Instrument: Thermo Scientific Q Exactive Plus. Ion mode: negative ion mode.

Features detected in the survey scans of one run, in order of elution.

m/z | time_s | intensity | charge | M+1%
358.252 | 841 | 5.7e5 | 1 | 21
437.254 | 841 | 3.9e5 | 1 | 23
385.270 | 841 | 2.4e5 | 1 | 23
537.321 | 842 | 5.6e5 | 1 | 35
336.254 | 842 | 5.1e5 | 1 | 20
433.332 | 843 | 4.4e5 | 1 | 28
524.299 | 843 | 2.1e5 | 1 | 30
501.320 | 843 | 1.8e5 | - | -
518.348 | 843 | 1.5e5 | 1 | 35
471.348 | 843 | 1.1e5 | 1 | 32
309.174 | 844 | 7.3e5 | 1 | 15
451.327 | 844 | 6.4e5 | 1 | 24
490.338 | 844 | 2.3e5 | 1 | 28
257.212 | 844 | 1.3e5 | 1 | 17
549.288 | 844 | 1.2e5 | 1 | 36
343.249 | 844 | 3.8e5 | 1 | 22
365.231 | 844 | 3.6e5 | 1 | 18
392.248 | 844 | 2.2e5 | 1 | 22
410.291 | 844 | 1.9e5 | - | -
433.218 | 844 | 9.6e4 | 1 | 21
333.220 | 844 | 9.0e4 | - | -
393.228 | 845 | 3.9e5 | 1 | 19
295.228 | 846 | 4.5e5 | 1 | 19
339.215 | 846 | 9.2e4 | - | -
190.928 | 847 | 2.3e5 | - | -
607.372 | 847 | 2.1e5 | 1 | 34
636.349 | 848 | 1.2e5 | 1 | 37
555.284 | 848 | 2.4e5 | 1 | 27
220.147 | 849 | 7.5e5 | 1 | 14
349.202 | 849 | 6.0e5 | 1 | 21
386.237 | 850 | 1.4e5 | 1 | 19
447.064 | 850 | 3.1e5 | 1 | 36
567.333 | 850 | 1.0e5 | - | -
339.215 | 851 | 2.9e5 | 1 | 19
393.174 | 851 | 1.5e5 | 1 | 24
378.226 | 851 | 1.2e5 | 1 | 20
369.243 | 851 | 9.5e4 | - | -
597.304 | 852 | 1.2e5 | 1 | 37
356.281 | 852 | 1.1e5 | 1 | 25
373.163 | 852 | 7.5e5 | 1 | 22
